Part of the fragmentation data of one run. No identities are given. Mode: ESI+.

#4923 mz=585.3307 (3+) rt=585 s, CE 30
[141.102] 21, [169.098] 54
[197.091] 16, [200.139] 17
[214.119] 100, [262.149] 13
[298.141] 46, [299.144] 12
[327.204] 11, [397.207] 11
[454.231] 10, [562.293] 37
[563.305] 14, [661.366] 35
[663.876] 28, [664.379] 17
[714.906] 13, [774.453] 36
[775.464] 13, [930.530] 84
[931.559] 23, [932.557] 12
[1029.601] 31, [1030.612] 15
[1158.667] 24, [1159.678] 11
[1229.707] 22, [1326.753] 18

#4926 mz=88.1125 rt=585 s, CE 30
[56.050] 4, [60.082] 2
[68.050] 2, [69.071] 3
[70.066] 100, [71.070] 2
[72.045] 3, [72.999] 10

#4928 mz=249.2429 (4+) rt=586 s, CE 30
[70.710] 7, [71.382] 2
[103.346] 3, [111.081] 3
[123.118] 2, [140.144] 100
[141.147] 8, [161.097] 9
[204.137] 3, [245.722] 3
[285.611] 5, [302.278] 13
[302.783] 4, [321.799] 2
[352.923] 3, [358.343] 18
[358.846] 12, [359.348] 3
[371.851] 2, [394.154] 2
[464.418] 26, [465.425] 6
[490.436] 4, [491.437] 3
[576.546] 12, [577.543] 7
[602.563] 6, [603.546] 6

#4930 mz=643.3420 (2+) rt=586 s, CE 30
[129.102] 17, [130.065] 6
[155.082] 7, [159.091] 9
[169.133] 100, [170.137] 8
[183.149] 8, [197.128] 24
[211.145] 7, [216.135] 15
[240.169] 4, [242.112] 5
[268.164] 4, [312.155] 37
[313.157] 5, [316.185] 6
[355.198] 4, [373.208] 4
[397.245] 4, [425.243] 6
[602.324] 4, [630.328] 7
[646.321] 6, [717.360] 5
[774.413] 7, [861.437] 6
[970.491] 4, [1089.552] 9

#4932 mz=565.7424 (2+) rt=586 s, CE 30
[84.045] 5, [86.097] 18
[87.056] 3, [88.040] 2
[89.060] 2, [102.055] 9
[110.072] 4, [120.081] 100
[121.085] 6, [129.102] 2
[136.076] 4, [152.057] 2
[159.092] 19, [173.128] 3
[201.122] 2, [223.108] 12
[226.083] 3, [231.114] 2
[244.093] 3, [256.108] 2
[274.117] 6, [279.096] 3
[322.155] 3, [359.116] 5
[369.192] 6, [448.141] 2
[465.177] 2, [522.184] 4

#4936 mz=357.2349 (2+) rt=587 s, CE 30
[58.042] 2, [71.248] 2
[73.029] 7, [80.055] 18
[86.097] 8, [87.045] 5
[89.060] 100, [90.064] 4
[102.068] 19, [102.569] 2
[111.073] 3, [124.081] 13
[124.583] 2, [131.071] 2
[133.086] 74, [134.090] 4
[146.094] 8, [155.098] 8
[164.105] 2, [168.107] 2
[169.087] 2, [177.113] 23
[199.180] 10, [221.139] 4
[227.176] 2, [243.168] 5
[245.185] 3, [263.019] 5

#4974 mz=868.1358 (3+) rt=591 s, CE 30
[186.123] 24, [195.075] 19
[197.128] 19, [213.088] 25
[230.114] 100, [242.151] 36
[243.132] 25, [260.163] 19
[287.174] 15, [313.188] 15
[336.205] 21, [341.146] 54
[358.174] 68, [359.174] 16
[472.240] 81, [473.243] 24
[571.315] 19, [670.364] 14
[769.436] 22, [906.481] 31
[907.495] 16, [1005.559] 39
[1006.565] 22, [1007.565] 15
[1104.626] 55, [1105.635] 25
[1575.846] 31, [1576.844] 33

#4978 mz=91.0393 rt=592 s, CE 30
[58.034] 3, [59.031] 27
[70.008] 11, [72.082] 100
[73.047] 19, [77.042] 12

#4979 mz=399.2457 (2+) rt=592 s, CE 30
[58.066] 17, [69.034] 19
[71.209] 6, [78.275] 3
[83.049] 5, [87.045] 29
[89.060] 100, [90.064] 3
[92.733] 3, [99.044] 11
[111.044] 11, [122.065] 5
[125.061] 5, [125.812] 3
[129.055] 8, [131.071] 4
[133.087] 55, [137.827] 4
[140.143] 17, [154.092] 4
[155.071] 12, [177.113] 12
[179.468] 3, [199.095] 5
[241.136] 4, [261.133] 4
[355.065] 4

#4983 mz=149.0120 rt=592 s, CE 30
[84.960] 76, [105.033] 100
[105.936] 22, [121.029] 32

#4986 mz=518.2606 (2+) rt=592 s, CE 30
[72.082] 12, [84.081] 7
[86.097] 8, [129.102] 74
[130.065] 28, [132.081] 25
[136.076] 36, [159.092] 100
[160.095] 8, [170.061] 55
[202.086] 7, [226.157] 83
[227.160] 6, [244.165] 11
[251.102] 5, [260.199] 22
[279.096] 6, [285.085] 23
[357.251] 79, [358.252] 12
[382.103] 7, [394.125] 11
[400.115] 16, [417.141] 7
[456.323] 6, [535.177] 15
[536.188] 5, [563.178] 9

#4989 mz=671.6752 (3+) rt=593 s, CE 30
[173.074] 15, [187.054] 17
[204.079] 37, [204.331] 15
[208.097] 43, [215.138] 35
[217.133] 25, [224.604] 15
[225.122] 61, [232.074] 23
[233.150] 27, [240.099] 37
[242.152] 100, [244.093] 44
[263.722] 16, [360.157] 38
[598.265] 22, [626.261] 29
[725.316] 46, [825.414] 20
[844.892] 18, [918.458] 19
[939.374] 25

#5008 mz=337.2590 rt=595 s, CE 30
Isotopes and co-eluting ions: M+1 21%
[203.082] 1, [209.129] 1
[292.201] 100, [293.208] 9

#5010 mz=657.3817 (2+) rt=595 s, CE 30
[120.081] 9, [169.135] 87
[183.149] 16, [197.128] 87
[205.120] 10, [211.145] 8
[284.161] 9, [302.170] 68
[303.174] 12, [387.732] 9
[400.730] 6, [450.254] 9
[450.762] 7, [512.311] 6
[675.397] 11, [703.393] 24
[704.400] 8, [774.467] 40
[775.475] 15, [802.451] 49
[803.465] 16, [899.510] 11
[984.590] 100, [985.616] 44
[986.604] 8, [1012.603] 80
[1013.612] 37, [1014.578] 9

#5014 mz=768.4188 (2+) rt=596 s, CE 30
[126.055] 4, [129.102] 10
[183.149] 11, [211.145] 15
[227.102] 7, [244.129] 6
[261.125] 11, [308.195] 12
[312.192] 4, [315.169] 5
[330.199] 16, [341.147] 15
[400.258] 4, [409.247] 4
[426.241] 6, [427.253] 100
[428.260] 31, [454.231] 12
[523.284] 4, [543.276] 8
[557.293] 4, [656.364] 17
[724.428] 4, [733.424] 5
[979.471] 3, [996.494] 7
[997.510] 5, [1081.603] 3

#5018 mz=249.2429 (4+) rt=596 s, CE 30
[72.082] 6, [81.071] 6
[109.102] 4, [123.118] 10
[140.144] 100, [141.147] 9
[150.069] 3, [151.112] 3
[161.097] 15, [179.106] 5
[204.140] 5, [215.129] 10
[245.722] 4, [302.279] 11
[302.783] 9, [342.267] 5
[356.280] 10, [358.343] 19
[358.845] 12, [464.419] 27
[465.425] 4, [469.528] 4
[490.436] 5, [576.547] 14
[577.543] 5, [597.572] 3
[603.560] 5, [604.560] 3

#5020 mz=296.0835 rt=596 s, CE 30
[50.928] 1, [57.071] 3
[58.066] 20, [59.050] 4
[63.918] 1, [72.075] 3
[81.071] 2, [83.086] 1
[109.066] 1, [111.044] 4
[113.061] 1, [123.080] 2
[140.144] 12, [168.167] 1
[219.875] 2, [237.033] 10
[255.046] 2, [255.890] 1
[265.871] 2, [278.073] 100
[279.078] 5, [296.086] 63

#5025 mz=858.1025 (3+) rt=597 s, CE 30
[181.061] 12, [212.103] 24
[216.096] 29, [231.114] 13
[233.164] 100, [234.167] 17
[242.187] 12, [261.161] 48
[269.124] 17, [276.135] 56
[277.118] 42, [294.148] 19
[295.141] 14, [313.151] 17
[370.176] 14, [518.814] 32
[519.321] 17, [532.824] 20
[621.384] 14, [623.874] 15
[624.377] 18, [691.390] 15
[740.444] 14, [804.476] 22
[855.472] 13, [917.561] 12
[1064.632] 22, [1065.621] 16

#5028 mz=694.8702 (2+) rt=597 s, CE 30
[105.150] 6, [129.102] 9
[169.132] 41, [172.115] 14
[187.424] 5, [195.031] 6
[197.128] 16, [217.136] 100
[218.141] 13, [234.991] 6
[245.130] 41, [254.148] 9
[508.744] 6, [516.271] 16
[516.761] 9, [631.481] 6
[636.310] 10, [707.352] 14
[778.380] 13, [835.406] 73
[836.408] 24, [934.486] 28
[935.481] 11, [1020.149] 6
[1031.531] 77, [1032.540] 39
[1033.537] 10, [1145.612] 8

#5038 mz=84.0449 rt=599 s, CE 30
[55.055] 19, [56.051] 19
[56.966] 1, [68.025] 1
[70.979] 1, [71.952] 1
[84.045] 100

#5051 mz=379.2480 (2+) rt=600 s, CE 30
[58.066] 2, [73.029] 7
[80.055] 13, [87.045] 8
[88.076] 6, [89.060] 100
[90.064] 4, [97.065] 2
[102.068] 18, [111.073] 2
[124.081] 12, [131.071] 3
[133.086] 72, [134.090] 3
[140.144] 2, [146.094] 7
[155.100] 7, [164.105] 3
[175.096] 2, [177.113] 23
[199.125] 3, [203.093] 2
[213.111] 3, [221.139] 3
[247.171] 2, [292.201] 3
[345.156] 4, [399.803] 2

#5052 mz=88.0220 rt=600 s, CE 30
[56.051] 4, [60.082] 3
[68.050] 2, [69.071] 7
[70.066] 100, [72.999] 8

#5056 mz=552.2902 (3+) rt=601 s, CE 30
[120.082] 100, [121.084] 7
[129.103] 19, [138.065] 4
[156.076] 5, [209.140] 9
[221.139] 4, [223.155] 5
[233.164] 36, [234.167] 4
[237.134] 19, [251.151] 9
[269.162] 49, [270.162] 6
[365.228] 5, [570.793] 6
[597.392] 5, [625.385] 6
[800.310] 7, [880.420] 7
[899.379] 8, [900.407] 5
[931.424] 9, [932.422] 5
[1027.481] 5, [1126.545] 6
[1127.550] 4, [1140.553] 5

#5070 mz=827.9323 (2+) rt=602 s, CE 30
[120.081] 26, [129.103] 100
[156.076] 14, [209.140] 15
[223.155] 13, [233.165] 41
[237.135] 30, [251.151] 23
[269.162] 99, [270.166] 9
[470.310] 11, [488.321] 24
[625.385] 11, [653.265] 10
[800.313] 19, [801.326] 12
[899.379] 31, [900.407] 14
[931.424] 18, [1030.487] 11
[1126.581] 11, [1140.553] 10
[1167.542] 22, [1168.531] 11
[1287.626] 17, [1288.634] 11
[1386.692] 19, [1387.721] 10

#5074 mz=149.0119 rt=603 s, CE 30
[59.146] 22, [71.303] 42
[84.189] 24, [84.960] 100
[125.452] 23

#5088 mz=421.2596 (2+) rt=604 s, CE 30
[69.034] 25, [71.086] 74
[72.090] 22, [73.066] 5
[85.102] 43, [86.105] 14
[87.045] 24, [89.060] 100
[97.065] 11, [99.044] 14
[101.060] 5, [111.044] 14
[113.060] 7, [115.076] 8
[122.066] 7, [131.071] 6
[133.086] 55, [144.079] 5
[149.023] 53, [150.027] 28
[151.075] 5, [155.071] 10
[169.087] 5, [177.113] 14
[199.098] 5, [397.448] 5
[789.917] 5, [823.685] 5

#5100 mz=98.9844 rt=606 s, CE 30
[55.055] 1, [69.034] 1
[71.050] 2, [81.071] 1
[83.086] 1, [98.984] 100

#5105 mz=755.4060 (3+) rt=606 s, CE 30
[172.072] 12, [235.145] 100
[236.147] 13, [260.159] 14
[263.138] 20, [272.161] 11
[285.158] 14, [351.169] 7
[368.192] 11, [386.202] 9
[731.412] 7, [752.397] 9
[809.455] 8, [945.024] 9
[993.042] 8, [1001.556] 15
[1002.548] 9, [1030.612] 10
[1133.613] 19, [1134.585] 14
[1261.687] 14, [1357.719] 8
[1358.716] 8, [1446.757] 9
[1503.816] 30, [1504.813] 21
[1505.758] 9, [1718.923] 7

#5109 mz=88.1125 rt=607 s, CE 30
[56.050] 2, [60.082] 3
[69.071] 3, [70.066] 100
[72.082] 3, [72.999] 8

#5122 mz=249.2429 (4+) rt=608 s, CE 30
[70.475] 9, [95.086] 4
[109.102] 4, [122.026] 4
[140.144] 100, [141.147] 9
[161.096] 17, [203.106] 13
[204.137] 7, [231.138] 4
[235.961] 4, [245.718] 5
[291.633] 3, [302.279] 11
[302.783] 6, [358.344] 28
[358.845] 13, [433.716] 4
[464.417] 23, [465.415] 4
[490.436] 7, [554.075] 3
[576.543] 17, [577.543] 5
[602.563] 5, [603.560] 6
[919.383] 4, [960.787] 4

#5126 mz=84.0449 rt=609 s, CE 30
[53.039] 1, [55.055] 22
[56.051] 20, [56.965] 1
[69.916] 1, [71.952] 1
[84.045] 100

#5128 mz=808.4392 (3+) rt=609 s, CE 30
[183.112] 39, [225.122] 100
[229.118] 82, [243.134] 55
[687.373] 24, [913.954] 37
[914.456] 37, [914.956] 22
[941.014] 23, [958.502] 63
[959.488] 23, [970.522] 45
[971.002] 53, [971.521] 31
[982.502] 24, [1018.050] 25
[1025.578] 24, [1026.576] 24
[1030.549] 21, [1034.543] 56
[1035.050] 69, [1035.557] 55
[1075.090] 38, [1075.622] 25
[1076.090] 21, [1089.609] 21
[1091.111] 38, [1091.578] 53

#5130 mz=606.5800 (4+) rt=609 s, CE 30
[183.113] 58, [225.123] 64
[229.118] 100, [242.187] 23
[243.135] 58, [560.916] 14
[627.344] 77, [627.675] 50
[628.018] 21, [678.705] 21
[679.040] 20, [684.052] 16
[684.375] 22, [687.373] 31
[687.715] 27, [693.378] 25
[693.724] 21, [694.053] 17
[732.878] 15, [788.908] 15
[841.409] 14, [853.458] 29
[861.964] 16, [896.499] 17
[919.012] 15, [1018.051] 16
[1019.068] 19, [1039.551] 21

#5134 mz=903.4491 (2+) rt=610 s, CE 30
[129.103] 100, [171.113] 6
[197.164] 4, [240.134] 5
[242.151] 14, [311.174] 5
[327.238] 5, [337.223] 21
[355.235] 17, [442.270] 4
[720.376] 4, [950.476] 5
[1164.525] 4, [1180.557] 5
[1233.560] 5, [1277.606] 41
[1278.601] 21, [1279.600] 4
[1364.622] 21, [1365.622] 10
[1433.643] 5, [1434.673] 4
[1451.676] 50, [1452.673] 39
[1453.666] 11, [1564.735] 15
[1565.736] 10, [1566.736] 4

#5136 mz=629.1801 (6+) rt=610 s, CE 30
[314.184] 32, [357.155] 46
[404.808] 28, [443.269] 33
[454.231] 49, [456.258] 47
[465.939] 32, [471.259] 71
[531.357] 87, [599.349] 47
[642.396] 38, [690.408] 35
[730.456] 60, [739.738] 44
[740.062] 72, [740.406] 43
[770.754] 38, [801.498] 100
[802.510] 44, [1795.758] 35
[1996.760] 40

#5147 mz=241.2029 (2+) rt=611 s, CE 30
[57.071] 2, [58.066] 100
[59.070] 3, [67.055] 2
[70.708] 1, [81.071] 13
[84.081] 6, [95.086] 2
[109.101] 2, [111.044] 1
[113.060] 2, [121.102] 2
[123.116] 35, [124.120] 3
[140.144] 10, [162.630] 2
[183.102] 1, [207.138] 1
[223.133] 2, [241.204] 39
[342.262] 86, [343.267] 17
[464.372] 3, [465.377] 1

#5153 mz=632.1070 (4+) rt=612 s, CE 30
[186.124] 16, [197.128] 25
[242.151] 15, [262.153] 18
[283.177] 21, [298.140] 45
[454.231] 15, [562.291] 57
[563.305] 20, [630.368] 17
[661.366] 55, [662.370] 16
[663.872] 40, [664.379] 22
[744.396] 27, [774.457] 54
[775.443] 21, [857.493] 15
[930.533] 100, [931.526] 39
[958.531] 18, [1029.605] 41
[1030.612] 18, [1158.667] 20
[1229.707] 14, [1326.751] 44
[1327.759] 31, [1427.791] 14

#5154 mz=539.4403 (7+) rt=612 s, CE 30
[273.057] 69, [361.875] 51
[471.259] 53, [491.406] 51
[531.357] 70, [551.326] 45
[640.378] 49, [730.456] 64
[801.498] 100, [2059.026] 60
[2809.368] 55

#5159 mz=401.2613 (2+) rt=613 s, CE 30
[73.029] 5, [80.055] 10
[86.341] 2, [87.045] 6
[88.076] 3, [89.060] 100
[90.064] 3, [91.752] 2
[101.060] 3, [102.068] 18
[102.569] 3, [111.073] 5
[112.695] 2, [124.081] 10
[131.071] 3, [133.086] 70
[134.090] 3, [146.094] 8
[146.594] 2, [155.100] 9
[169.087] 3, [177.113] 21
[178.117] 2, [199.125] 2
[221.139] 3, [278.800] 2
[446.589] 2, [757.354] 2

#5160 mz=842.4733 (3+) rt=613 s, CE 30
[197.128] 15, [242.151] 18
[262.152] 16, [283.177] 22
[298.139] 27, [562.290] 33
[630.371] 22, [661.367] 27
[663.870] 14, [664.379] 11
[744.412] 26, [774.439] 27
[775.463] 14, [857.489] 27
[930.532] 61, [931.557] 34
[940.522] 12, [958.524] 27
[959.539] 15, [985.546] 14
[1029.607] 34, [1030.612] 14
[1158.628] 17, [1229.667] 16
[1326.751] 100, [1327.761] 65
[1328.731] 23, [1427.786] 21

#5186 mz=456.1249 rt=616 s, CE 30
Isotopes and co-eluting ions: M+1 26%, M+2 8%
[69.944] 3, [70.066] 2
[86.097] 2, [91.055] 2
[114.038] 8, [116.071] 4
[120.081] 7, [122.028] 12
[148.075] 9, [160.043] 100
[161.038] 2, [176.071] 33
[177.076] 3, [179.049] 2
[184.074] 30, [203.082] 1
[217.063] 22, [218.068] 1
[220.042] 8, [279.077] 3
[317.098] 3, [335.108] 5

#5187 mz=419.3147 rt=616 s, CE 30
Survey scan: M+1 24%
[57.071] 52, [71.087] 100
[72.090] 3, [85.102] 54
[86.105] 2, [88.077] 2
[97.065] 1, [101.060] 2
[109.066] 1, [123.082] 1
[127.149] 1, [149.024] 83
[150.027] 4, [167.035] 3

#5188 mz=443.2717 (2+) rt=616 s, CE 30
[67.290] 5, [69.034] 16
[71.765] 9, [75.394] 5
[81.890] 5, [87.045] 18
[88.076] 10, [89.060] 100
[99.044] 13, [111.044] 12
[117.554] 5, [122.066] 6
[133.086] 57, [134.090] 5
[135.721] 5, [140.144] 18
[144.079] 7, [152.057] 13
[153.052] 5, [155.071] 10
[177.113] 15, [195.125] 6
[242.173] 4, [243.634] 5
[264.785] 4, [393.976] 5

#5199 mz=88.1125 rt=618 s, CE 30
[56.050] 4, [60.082] 3
[69.071] 3, [70.066] 100
[71.069] 2, [72.082] 2
[72.999] 9

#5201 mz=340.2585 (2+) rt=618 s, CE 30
[58.066] 6, [59.050] 3
[69.071] 3, [71.772] 4
[85.351] 2, [96.082] 4
[97.065] 3, [113.108] 6
[114.092] 100, [115.095] 4
[140.144] 5, [208.180] 2
[209.165] 13, [226.192] 6
[228.161] 5, [322.248] 14
[331.255] 4, [340.258] 5
[435.332] 13, [436.321] 11
[437.328] 3, [449.106] 2
[453.343] 12, [454.351] 3
[548.416] 3, [565.442] 2
[566.427] 11, [567.423] 5

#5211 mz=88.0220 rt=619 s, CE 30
[56.051] 4, [60.082] 2
[68.050] 3, [69.071] 7
[70.066] 100, [72.999] 9

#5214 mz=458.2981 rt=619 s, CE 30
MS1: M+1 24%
[58.066] 4, [60.887] 2
[68.886] 2, [86.097] 100
[87.100] 3, [88.076] 4
[89.060] 3, [101.071] 4
[129.066] 4, [146.117] 29
[157.134] 7, [160.043] 15
[162.039] 7, [169.087] 3
[176.071] 8, [184.074] 4
[185.164] 8, [197.128] 10
[201.082] 3, [213.159] 6
[217.154] 18, [242.151] 42
[243.152] 4, [285.195] 4
[313.183] 3, [357.880] 3

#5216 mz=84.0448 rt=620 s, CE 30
[53.039] 1, [55.055] 19
[56.051] 19, [56.966] 1
[69.921] 2, [84.045] 100

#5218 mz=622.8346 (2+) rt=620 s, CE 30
[86.097] 100, [87.056] 11
[101.072] 7, [120.081] 52
[129.102] 11, [143.117] 6
[166.088] 21, [200.071] 7
[221.092] 19, [228.134] 9
[234.126] 7, [246.075] 27
[263.102] 24, [280.127] 19
[341.679] 7, [382.209] 7
[526.294] 8, [554.298] 11
[682.359] 12, [683.357] 6
[739.377] 36, [740.368] 14
[824.470] 9, [835.423] 6
[852.455] 28, [853.459] 15
[965.521] 11, [966.546] 6

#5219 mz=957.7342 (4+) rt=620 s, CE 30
[341.254] 25, [342.177] 31
[451.698] 18, [566.335] 21
[567.257] 17, [678.302] 32
[696.453] 25, [815.362] 32
[902.404] 100, [903.412] 40
[1001.453] 75, [1002.488] 28
[1131.041] 19, [1132.519] 91
[1133.486] 65, [1134.513] 29
[1167.054] 19, [1169.630] 23
[1222.053] 23, [1228.603] 18
[1231.590] 20, [1288.586] 85
[1289.599] 68, [1445.193] 18
[1539.223] 19, [1566.735] 20
[1567.736] 21, [1645.711] 18

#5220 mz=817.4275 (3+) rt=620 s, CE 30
[172.072] 12, [187.071] 13
[201.122] 9, [205.081] 16
[215.138] 9, [229.118] 20
[235.145] 100, [236.147] 15
[240.134] 8, [263.138] 20
[285.154] 28, [315.132] 10
[358.162] 28, [368.192] 18
[432.493] 8, [941.535] 9
[993.042] 11, [1029.045] 10
[1216.642] 12, [1319.677] 18
[1357.766] 9, [1358.716] 14
[1448.743] 11, [1485.787] 14
[1600.808] 8, [1689.827] 14
[1690.816] 11, [1905.013] 10

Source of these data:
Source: Homo sapiens
MS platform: Agilent 6545 QTOF
Genotype: KDM2B knockdown (shKDM2B)
Strain: MDA-MB-231
Material: breast cancer cells
Extract: 80% methanol
Sample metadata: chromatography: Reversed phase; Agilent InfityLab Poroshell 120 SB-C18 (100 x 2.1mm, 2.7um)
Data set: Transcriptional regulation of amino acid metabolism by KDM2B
